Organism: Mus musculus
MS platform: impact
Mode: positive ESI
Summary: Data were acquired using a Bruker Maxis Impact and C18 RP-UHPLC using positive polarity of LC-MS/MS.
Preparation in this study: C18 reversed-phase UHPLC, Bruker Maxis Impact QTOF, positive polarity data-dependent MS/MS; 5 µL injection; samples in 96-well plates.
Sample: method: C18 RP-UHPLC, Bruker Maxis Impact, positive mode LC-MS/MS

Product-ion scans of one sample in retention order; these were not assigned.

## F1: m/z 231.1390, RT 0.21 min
84.0803	14
84.9592	35
129.0993	8
130.9324	18
140.9164	14
148.9422	9
158.9272	100
176.9377	62
186.9222	7
194.9483	44

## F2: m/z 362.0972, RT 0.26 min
85.0280	5
127.0382	7
145.0499	5
185.0421	22
191.0387	6
201.0065	5
203.0521	100
219.0178	7
261.0281	6
279.0394	5

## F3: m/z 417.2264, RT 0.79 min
119.0483	10
129.1006	28
136.0741	100
137.0779	9
147.0423	9
169.1320	16
181.0954	12
239.1482	9
240.1327	11
286.1743	10

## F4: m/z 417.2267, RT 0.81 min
119.0476	10
129.1009	27
136.0740	100
137.0768	11
147.0421	9
169.1319	16
181.0955	11
239.1482	10
240.1322	11
286.1740	10

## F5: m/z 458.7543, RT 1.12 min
84.0800	18
129.1003	100
130.1029	7
132.0989	13
169.0964	9
186.1214	19
240.1319	25
243.1285	11
297.1524	10
315.1619	12

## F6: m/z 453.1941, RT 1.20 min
119.0487	5
130.0477	6
136.0737	100
137.0782	7
147.0403	7
181.0948	31
241.0796	7
272.1212	22
273.1054	12
292.1272	5

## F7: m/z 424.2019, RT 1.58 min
86.0949	11
119.0476	5
129.1001	4
136.0737	100
137.0762	13
148.0548	5
217.1151	9
249.1558	16
261.1429	9
314.1704	6

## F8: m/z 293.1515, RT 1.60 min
84.0427	8
84.0791	27
91.0526	31
119.0469	33
120.0787	16
129.0997	61
136.0730	100
137.0761	9
147.0417	18
239.1461	9

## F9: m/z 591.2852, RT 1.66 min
110.0690	43
157.0943	21
185.0891	27
223.1517	73
235.0889	36
251.1466	36
332.1407	100
361.1931	25
424.7120	37
591.2838	44

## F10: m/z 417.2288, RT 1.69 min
72.0789	13
86.0950	38
87.0976	5
110.0698	5
143.1152	100
144.1184	11
171.1102	27
185.1625	9
213.1566	4
247.1248	41

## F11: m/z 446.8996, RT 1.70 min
84.0785	13
129.0994	100
136.0730	24
145.0563	9
152.0322	15
182.0796	11
183.1073	13
186.0847	19
216.0922	10
223.1026	11

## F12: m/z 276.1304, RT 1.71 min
118.0628	10
130.0626	6
132.0777	10
144.0779	16
146.0571	66
147.0602	6
159.0889	16
170.0571	9
188.0675	100
189.0709	10
